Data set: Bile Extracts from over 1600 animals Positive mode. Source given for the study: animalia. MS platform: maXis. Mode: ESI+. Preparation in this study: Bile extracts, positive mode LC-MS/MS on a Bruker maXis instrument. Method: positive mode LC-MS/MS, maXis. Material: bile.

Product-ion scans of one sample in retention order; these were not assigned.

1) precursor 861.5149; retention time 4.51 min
(502.298; 32) / (520.308; 81) / (521.308; 27) / (538.318; 100) / (539.324; 34) / (556.331; 46) / (557.331; 16) / (574.340; 38) / (575.348; 16) / (596.323; 17)

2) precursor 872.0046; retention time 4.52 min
(502.299; 29) / (504.313; 26) / (520.308; 68) / (521.317; 24) / (538.320; 53) / (556.334; 33) / (574.345; 33) / (578.313; 22) / (596.323; 100) / (597.329; 23)

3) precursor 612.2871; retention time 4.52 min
(256.017; 16) / (542.285; 3) / (556.262; 9) / (558.228; 13) / (559.241; 5) / (576.245; 6) / (594.275; 10) / (596.297; 4) / (610.276; 4) / (612.289; 100)

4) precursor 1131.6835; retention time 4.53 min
(502.295; 27) / (504.312; 40) / (520.307; 87) / (521.313; 29) / (538.318; 100) / (539.321; 31) / (556.329; 62) / (557.331; 20) / (574.338; 73) / (575.341; 27)

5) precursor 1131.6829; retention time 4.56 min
(502.299; 30) / (504.311; 42) / (520.306; 100) / (521.306; 41) / (538.319; 78) / (539.322; 28) / (556.331; 58) / (557.335; 26) / (574.343; 77) / (575.343; 28)

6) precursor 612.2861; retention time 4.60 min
(148.004; 3) / (256.014; 8) / (556.240; 3) / (558.261; 4) / (576.260; 5) / (589.278; 2) / (594.282; 14) / (595.286; 3) / (610.272; 7) / (612.288; 100)

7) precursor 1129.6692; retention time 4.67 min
(502.298; 12) / (520.308; 75) / (521.310; 27) / (522.319; 18) / (538.318; 100) / (539.314; 32) / (540.320; 17) / (556.327; 51) / (557.328; 15) / (596.319; 33)

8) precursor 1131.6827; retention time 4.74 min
(504.313; 98) / (505.317; 35) / (522.323; 100) / (523.327; 32) / (538.320; 57) / (539.322; 18) / (540.334; 39) / (556.328; 16) / (558.344; 17) / (580.326; 15)

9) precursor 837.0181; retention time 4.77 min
(504.312; 31) / (505.315; 10) / (506.310; 3) / (522.323; 100) / (523.326; 34) / (524.323; 11) / (540.335; 32) / (541.337; 10) / (542.338; 4) / (558.343; 7)

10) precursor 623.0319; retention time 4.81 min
(331.953; 13) / (393.970; 23) / (413.977; 15) / (415.972; 15) / (455.988; 22) / (475.994; 25) / (477.991; 39) / (540.005; 100) / (558.016; 33) / (623.031; 92)

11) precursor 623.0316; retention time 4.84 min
(331.955; 13) / (393.969; 24) / (413.977; 15) / (415.972; 14) / (455.987; 22) / (475.993; 23) / (477.989; 40) / (540.006; 100) / (558.018; 35) / (623.033; 98)

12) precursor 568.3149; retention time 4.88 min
(126.022; 27) / (148.001; 26) / (201.162; 17) / (504.312; 42) / (522.323; 63) / (523.326; 20) / (544.305; 100) / (545.315; 36) / (562.316; 50) / (563.320; 15)

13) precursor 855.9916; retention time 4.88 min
(504.312; 20) / (522.323; 100) / (523.325; 31) / (524.324; 12) / (540.334; 25) / (541.336; 11) / (544.304; 12) / (562.316; 17) / (580.321; 25) / (602.310; 8)

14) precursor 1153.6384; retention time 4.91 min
(522.321; 100) / (523.327; 33) / (540.333; 33) / (560.274; 18) / (562.316; 29) / (580.326; 46) / (596.302; 30) / (602.309; 25) / (1081.590; 54) / (1082.604; 31)

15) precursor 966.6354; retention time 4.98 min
(126.023; 6) / (504.316; 24) / (505.315; 6) / (506.309; 5) / (522.324; 100) / (523.327; 31) / (524.311; 14) / (540.338; 18) / (541.341; 9) / (602.311; 6)

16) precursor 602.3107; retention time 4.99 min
(226.013; 8) / (335.194; 5) / (544.308; 4) / (548.340; 4) / (560.266; 5) / (578.258; 4) / (596.295; 7) / (599.306; 7) / (600.285; 8) / (602.310; 100)

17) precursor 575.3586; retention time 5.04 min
(126.022; 94) / (201.162; 49) / (215.179; 36) / (236.061; 41) / (253.196; 48) / (264.093; 37) / (502.295; 39) / (504.310; 100) / (520.309; 46) / (522.323; 70)

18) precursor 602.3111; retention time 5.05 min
(157.094; 6) / (169.983; 7) / (203.183; 6) / (226.009; 12) / (298.031; 6) / (342.283; 6) / (566.283; 6) / (596.289; 7) / (600.297; 12) / (602.311; 100)

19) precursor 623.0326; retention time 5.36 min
(393.970; 24) / (413.977; 16) / (415.970; 13) / (455.985; 23) / (475.994; 23) / (477.988; 42) / (540.006; 99) / (541.011; 14) / (558.019; 36) / (623.032; 100)

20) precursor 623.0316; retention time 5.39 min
(393.969; 21) / (413.973; 13) / (415.973; 13) / (455.987; 19) / (475.994; 21) / (477.991; 38) / (540.006; 100) / (541.009; 12) / (558.015; 32) / (623.031; 93)

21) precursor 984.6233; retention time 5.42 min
(104.106; 7) / (184.073; 20) / (450.296; 5) / (468.306; 100) / (469.311; 24) / (470.312; 5)

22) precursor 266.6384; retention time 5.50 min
(124.998; 21) / (130.999; 10) / (149.010; 10) / (167.024; 15) / (181.017; 18) / (184.071; 100) / (190.963; 14) / (213.961; 9) / (216.975; 22) / (240.099; 46)

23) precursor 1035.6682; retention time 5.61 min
(104.106; 14) / (184.074; 28) / (457.238; 2) / (476.311; 5) / (494.322; 100) / (495.327; 26) / (496.322; 4) / (516.309; 6)

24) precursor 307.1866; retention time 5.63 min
(106.071; 5) / (135.116; 5) / (166.001; 5) / (175.004; 5) / (218.870; 6) / (307.185; 100)

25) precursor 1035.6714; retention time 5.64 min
(104.106; 10) / (184.073; 32) / (457.223; 5) / (476.313; 8) / (494.321; 100) / (495.325; 23) / (496.334; 6) / (516.300; 15) / (586.308; 17) / (587.321; 6)

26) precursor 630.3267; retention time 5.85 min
(122.058; 10) / (127.062; 6) / (140.071; 7) / (184.063; 14) / (202.069; 97) / (203.073; 9) / (220.081; 83) / (221.083; 7) / (313.271; 100) / (314.276; 12)

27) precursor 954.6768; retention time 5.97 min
(104.106; 20) / (184.072; 50) / (459.246; 34) / (460.250; 8) / (496.333; 3) / (497.342; 3) / (518.318; 100) / (519.324; 26) / (520.325; 7) / (522.351; 19)

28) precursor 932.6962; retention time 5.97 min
(104.106; 15) / (184.072; 41) / (185.074; 4) / (313.272; 3) / (339.293; 3) / (478.327; 6) / (496.337; 100) / (497.340; 25) / (498.342; 5) / (544.337; 2)

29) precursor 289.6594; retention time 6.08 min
(125.000; 20) / (181.022; 15) / (184.074; 57) / (214.940; 27) / (237.992; 19) / (240.097; 56) / (252.949; 11) / (256.003; 100) / (270.967; 30) / (274.012; 51)

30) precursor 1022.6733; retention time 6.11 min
(104.105; 12) / (184.072; 31) / (485.264; 4) / (504.343; 5) / (505.293; 5) / (522.354; 100) / (523.357; 31) / (524.364; 5) / (544.335; 10) / (545.292; 4)
